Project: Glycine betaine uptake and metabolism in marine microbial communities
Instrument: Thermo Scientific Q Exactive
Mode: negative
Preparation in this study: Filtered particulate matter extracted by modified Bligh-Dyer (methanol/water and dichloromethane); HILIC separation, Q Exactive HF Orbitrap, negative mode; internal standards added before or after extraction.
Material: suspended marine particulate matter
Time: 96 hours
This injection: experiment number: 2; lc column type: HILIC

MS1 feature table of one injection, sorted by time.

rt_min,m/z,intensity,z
0.21,115.039,1.5e5,-
0.23,93.008,5.2e5,-
0.23,117.018,4.2e5,-
0.23,138.909,1.8e5,-
0.23,112.984,1.6e5,-
0.23,128.034,1.4e5,-
0.24,136.051,7.6e5,-
0.24,121.051,7.0e5,-
0.24,123.055,6.1e5,-
0.24,148.051,5.6e5,-
0.24,147.067,5.0e5,-
0.24,178.902,1.9e5,-
0.24,84.019,1.9e5,-
0.26,120.056,8.4e5,-
0.26,105.045,7.8e5,-
0.26,61.114,7.3e5,-
0.26,130.040,6.9e5,-
0.26,133.051,6.7e5,-
0.26,60.870,6.6e5,-
0.26,163.062,5.4e5,-
0.26,186.078,5.0e5,-
0.26,100.039,4.9e5,-
0.26,112.998,4.0e5,-
0.26,85.028,3.5e5,-
0.26,90.970,1.2e5,-
0.26,89.023,1.1e5,-
0.27,195.905,1.3e5,-
0.31,101.034,1.6e5,-
0.32,72.008,6.3e5,-
0.32,91.021,4.3e5,-
0.32,311.169,1.5e5,-
0.34,198.078,7.8e5,-
0.34,146.071,7.6e5,-
0.34,173.082,7.3e5,-
0.34,172.062,6.8e5,-
0.34,122.035,6.8e5,-
0.34,210.078,4.7e5,-
0.34,173.046,4.0e5,-
0.34,160.051,4.0e5,-
0.34,187.062,3.7e5,-
0.34,190.073,3.5e5,-
0.34,239.105,3.1e5,-
0.34,137.035,2.3e5,-
0.34,204.088,2.3e5,-
0.36,210.059,4.8e5,-
0.36,214.080,3.2e5,-
0.36,128.009,1.5e5,-
0.36,283.637,1.1e5,-
0.39,216.089,3.5e5,-
0.39,60.979,2.3e5,-
0.39,141.000,2.0e5,-
0.39,61.010,1.7e5,-
0.39,188.939,1.2e5,-
0.40,115.039,1.7e5,-
0.42,239.140,1.3e5,-
0.43,60.957,2.9e5,-
0.43,227.989,2.2e5,-
0.45,200.094,3.7e5,-
0.45,174.078,3.7e5,-
0.46,213.089,3.3e5,-
0.46,325.184,2.0e5,-
0.46,135.030,1.7e5,-
0.46,117.045,1.0e5,-
0.50,243.100,1.3e5,-
0.51,215.074,3.0e5,-
0.51,142.040,2.1e5,-
0.51,173.046,2.0e5,-
0.51,174.066,1.5e5,-
0.53,560.876,9.2e4,-
0.54,108.056,2.9e5,-
0.54,95.979,1.0e5,-
0.56,138.066,7.8e5,-
0.56,110.035,7.7e5,-
0.56,177.077,6.9e5,-
0.56,124.051,6.4e5,-
0.56,161.082,5.8e5,-
0.56,95.024,5.2e5,-
0.56,96.056,5.1e5,-
0.56,107.024,5.1e5,-
0.56,162.078,4.9e5,-
0.56,123.067,4.8e5,-
0.56,97.040,4.5e5,-
0.56,149.046,4.3e5,-
0.56,161.046,3.9e5,-
0.56,67.029,3.9e5,-
0.56,119.024,3.0e5,-
0.56,158.046,2.9e5,-
0.56,107.037,2.8e5,-
0.56,188.093,2.6e5,-
0.56,94.029,1.8e5,-
0.56,147.030,1.5e5,-
0.56,152.046,1.5e5,-
0.56,179.057,9.5e4,-
0.58,227.980,2.1e5,-
0.58,146.024,9.4e4,-
0.61,61.027,3.0e5,-
0.61,84.019,2.0e5,-
0.61,125.034,1.9e5,-
0.62,216.853,1.3e5,-
0.65,186.078,7.3e5,-
0.65,76.987,6.9e5,-
0.65,99.019,6.8e5,-
0.65,69.008,5.9e5,-
0.65,90.009,5.5e5,-
0.65,100.039,4.5e5,-
0.65,183.067,2.3e5,-
0.65,113.034,1.7e5,-
0.65,325.184,1.2e5,-
0.65,123.019,9.8e4,-
0.67,93.008,5.1e5,-
0.69,60.870,6.5e5,-
0.70,60.957,3.1e5,-
0.72,123.055,7.1e5,-
0.72,104.024,2.4e5,-
0.72,61.010,1.4e5,-
0.72,203.093,1.3e5,-
0.72,196.062,1.2e5,-
0.73,65.997,3.7e5,-
0.73,227.974,2.1e5,-
0.75,154.086,1.6e5,-
0.76,61.027,3.2e5,-
0.76,109.051,2.2e5,-
0.76,61.037,1.9e5,-
0.76,137.035,1.8e5,-
0.76,115.039,1.1e5,-
0.76,230.104,1.0e5,-
0.78,61.009,2.4e5,-
0.78,61.005,1.9e5,-
0.79,115.003,1.0e5,-
0.81,191.093,2.1e5,-
0.81,89.013,1.9e5,-
0.84,60.979,2.1e5,-
0.84,227.969,1.8e5,-
0.86,61.036,3.6e5,-
0.86,102.055,1.8e5,-
0.86,178.902,1.4e5,-
0.87,138.909,1.3e5,-
0.87,96.969,1.1e5,-
0.90,63.999,1.4e5,-
0.90,136.891,9.9e4,-
0.93,210.059,6.1e5,-
0.93,92.049,2.0e5,-
0.93,88.003,1.9e5,-
0.93,141.000,1.6e5,-
0.95,215.074,3.4e5,-
0.95,226.054,2.9e5,-
0.97,111.055,8.3e5,-
0.97,123.055,7.4e5,-
0.97,175.062,6.7e5,-
0.97,198.078,5.9e5,-
0.97,162.078,4.5e5,-
0.97,123.066,4.3e5,-
0.97,160.062,4.1e5,-
0.97,134.071,3.3e5,-
0.97,161.082,3.3e5,-
0.97,216.089,2.8e5,-
0.97,108.038,2.7e5,-
0.97,161.046,2.6e5,-
0.97,137.035,2.6e5,-
0.97,148.062,2.3e5,-
0.97,188.093,2.3e5,-
0.97,60.974,2.2e5,-
0.97,125.034,2.0e5,-
0.97,191.093,2.0e5,-
0.97,127.050,1.7e5,-
0.97,227.201,1.6e5,-
0.97,61.991,1.5e5,-
0.97,123.901,1.3e5,-
0.97,151.061,1.2e5,-
0.97,90.970,1.2e5,-
0.97,283.637,1.1e5,-
0.98,72.992,1.2e5,-
1.00,122.035,8.1e5,-
1.00,118.040,8.0e5,-
1.00,81.045,7.2e5,-
1.00,110.035,7.0e5,-
1.00,107.024,5.6e5,-
1.00,90.009,5.4e5,-
1.00,108.019,5.2e5,-
1.00,95.024,5.2e5,-
1.00,93.008,5.2e5,-
1.00,177.077,5.1e5,-
1.00,65.997,4.8e5,-
1.00,67.029,4.1e5,-
1.00,135.067,3.8e5,-
1.00,121.040,3.8e5,-
1.00,184.062,3.5e5,-
1.00,116.024,3.4e5,-
1.00,104.024,2.8e5,-
1.00,187.062,2.7e5,-
1.00,190.073,2.7e5,-
1.00,174.078,2.6e5,-
1.00,173.046,2.5e5,-
1.00,111.019,2.2e5,-
1.00,165.077,2.1e5,-
1.00,94.029,2.0e5,-
1.00,120.019,1.9e5,-
1.00,109.051,1.7e5,-
1.01,99.019,6.0e5,-
1.01,69.008,3.9e5,-
1.01,129.091,2.1e5,-
1.01,227.962,1.9e5,-
1.01,113.034,1.3e5,-
1.01,336.327,1.1e5,-
1.03,96.959,1.8e5,-
1.04,122.966,1.4e5,-
1.04,112.984,1.2e5,-
1.04,100.003,1.1e5,-
1.06,214.080,2.7e5,-
1.06,60.957,2.5e5,-
1.06,164.034,2.0e5,-
1.09,256.236,3.0e5,-
1.11,87.008,1.4e5,-
1.12,128.034,1.1e5,-
1.14,123.067,3.2e5,-
1.15,157.051,8.1e5,-
1.15,159.067,5.9e5,-
1.15,239.106,1.5e5,-
1.17,150.066,7.2e5,-
1.17,162.066,4.9e5,-
1.17,146.071,4.5e5,-
1.17,172.062,4.4e5,-
1.17,190.073,4.3e5,-
1.17,96.056,4.0e5,-
1.17,108.056,3.7e5,-
1.17,189.077,3.5e5,-
1.17,116.024,3.4e5,-
1.17,161.082,3.1e5,-
1.17,162.078,2.9e5,-
1.17,119.060,2.9e5,-
1.17,89.013,2.7e5,-
1.17,133.040,2.5e5,-
1.17,183.067,2.5e5,-
1.17,187.062,2.3e5,-
1.17,67.029,2.3e5,-
1.17,185.083,2.3e5,-
1.17,133.059,1.9e5,-
1.17,165.077,1.7e5,-
1.17,188.093,1.7e5,-
1.17,560.876,1.6e5,-
1.17,117.045,1.5e5,-
1.18,157.011,1.3e5,-
1.18,95.979,1.1e5,-
1.22,198.078,4.5e5,-
1.22,148.062,1.5e5,-
1.23,175.062,4.5e5,-
1.23,216.089,2.8e5,-
1.23,184.062,2.5e5,-
1.23,210.078,2.5e5,-
1.23,201.078,2.0e5,-
1.23,239.140,1.2e5,-
1.26,82.029,8.3e5,-
1.26,110.035,6.3e5,-
1.26,164.082,2.1e5,-
1.26,60.974,1.7e5,-
1.26,117.091,1.3e5,-
1.29,128.009,1.0e5,-
1.31,227.950,2.1e5,-
1.31,138.909,1.1e5,-
1.32,115.039,1.3e5,-
1.34,130.040,7.6e5,-
1.34,105.045,6.4e5,-
1.34,118.040,5.3e5,-
1.34,157.051,5.1e5,-
1.34,60.979,1.8e5,-
1.36,136.051,8.3e5,-
1.36,148.051,8.3e5,-
1.36,111.055,8.1e5,-
1.36,123.055,7.5e5,-
1.36,147.067,7.3e5,-
1.36,186.078,7.0e5,-
1.36,173.082,4.9e5,-
1.36,146.071,3.6e5,-
1.36,134.071,3.4e5,-
1.36,213.089,2.7e5,-
1.36,90.008,2.7e5,-
1.36,111.019,2.3e5,-
1.36,160.062,2.0e5,-
1.36,125.034,1.7e5,-
1.36,72.992,1.3e5,-
1.36,80.916,1.1e5,-
1.36,101.034,1.1e5,-
1.37,61.009,1.7e5,-
1.37,128.034,1.1e5,-
1.37,115.003,9.6e4,-
1.40,228.932,2.3e5,-
1.42,154.086,1.6e5,-
1.43,336.327,1.6e5,-
1.43,141.000,1.3e5,-
1.45,60.977,2.1e5,-
1.47,188.939,1.9e5,-
1.53,183.067,2.3e5,-
1.53,202.073,2.0e5,-
1.53,216.089,1.7e5,-
1.53,122.966,1.5e5,-
1.54,63.999,1.8e5,-
1.54,157.011,1.2e5,-
1.54,90.970,1.1e5,-
1.56,60.870,7.0e5,-
1.56,60.979,2.1e5,-
1.56,107.037,1.4e5,-
1.58,213.089,3.0e5,-
1.58,97.040,2.3e5,-
1.58,116.024,1.9e5,-
1.58,237.089,1.6e5,-
1.58,119.024,1.2e5,-
1.59,92.049,1.7e5,-
1.59,560.876,1.2e5,-
1.59,325.184,1.2e5,-
1.61,200.093,1.7e5,-
1.61,227.201,1.5e5,-
1.62,123.901,9.4e4,-
1.64,61.037,1.5e5,-
1.65,60.869,6.2e5,-
1.68,121.051,8.3e5,-
1.68,92.024,8.1e5,-
1.68,157.051,7.5e5,-
1.68,163.062,6.9e5,-
1.68,159.067,6.5e5,-
1.68,147.067,6.4e5,-
1.68,118.040,6.2e5,-
1.68,150.066,5.7e5,-
1.68,134.035,5.3e5,-
1.68,122.035,4.4e5,-
1.68,177.077,4.1e5,-
1.68,317.139,4.0e5,-
1.68,149.046,3.1e5,-
1.68,146.071,3.0e5,-
1.68,225.089,2.5e5,-
1.68,60.973,2.2e5,-
1.68,265.148,2.2e5,-
1.68,190.073,2.2e5,-
1.68,239.106,1.6e5,-
1.68,102.055,1.2e5,-
1.70,60.980,2.0e5,-
1.72,325.185,1.3e5,-
1.75,239.140,9.3e4,-
1.76,61.998,3.4e5,-
1.76,96.959,2.4e5,-
1.76,135.067,2.3e5,-
1.76,138.019,1.6e5,-
1.76,92.049,1.3e5,-
1.78,107.043,6.5e5,-
1.78,111.055,6.1e5,-
1.78,82.029,5.3e5,-
1.78,108.019,3.0e5,-
1.79,227.943,2.0e5,-
1.79,95.979,1.3e5,-
1.79,90.970,1.1e5,-
1.81,166.957,8.5e4,-
1.83,309.171,1.6e5,-
1.84,163.062,6.3e5,-
1.84,118.991,5.9e5,-
1.84,229.144,1.9e5,-
1.86,293.176,6.4e5,-
1.86,61.036,3.3e5,-
1.86,297.147,2.4e5,-
1.89,199.170,4.5e5,-
1.89,194.043,3.3e5,-
1.89,201.149,2.4e5,-
1.89,128.034,1.1e5,-
1.89,112.984,9.5e4,-
1.90,60.870,7.2e5,-
1.90,157.011,1.2e5,-
1.92,187.133,3.4e5,-
1.94,185.154,3.2e5,-
1.95,60.979,2.3e5,-
1.95,87.019,1.5e5,-
1.95,154.086,1.1e5,-
1.97,253.144,3.7e5,-
1.97,60.979,2.2e5,-
1.97,209.154,2.0e5,-
1.97,215.165,1.4e5,-
1.98,173.117,8.0e5,-
1.98,227.939,2.4e5,-
1.98,122.966,1.4e5,-
1.98,125.034,1.3e5,-
1.98,123.901,1.1e5,-
1.98,96.969,1.0e5,-
2.00,63.999,1.6e5,-
2.00,87.008,1.5e5,-
2.01,133.051,8.3e5,-
2.01,148.051,7.4e5,-
2.01,90.009,7.4e5,-
2.01,107.043,7.3e5,-
2.01,157.051,6.9e5,-
2.01,105.045,6.4e5,-
2.01,118.040,6.2e5,-
2.01,159.067,4.9e5,-
2.01,198.078,3.8e5,-
2.01,144.056,3.7e5,-
2.01,210.059,3.5e5,-
2.01,141.000,3.5e5,-
2.01,119.060,3.1e5,-
2.01,146.071,2.8e5,-
2.01,185.082,2.7e5,-
2.01,135.067,2.5e5,-
2.01,121.040,2.5e5,-
2.01,174.078,2.1e5,-
2.01,92.049,1.8e5,-
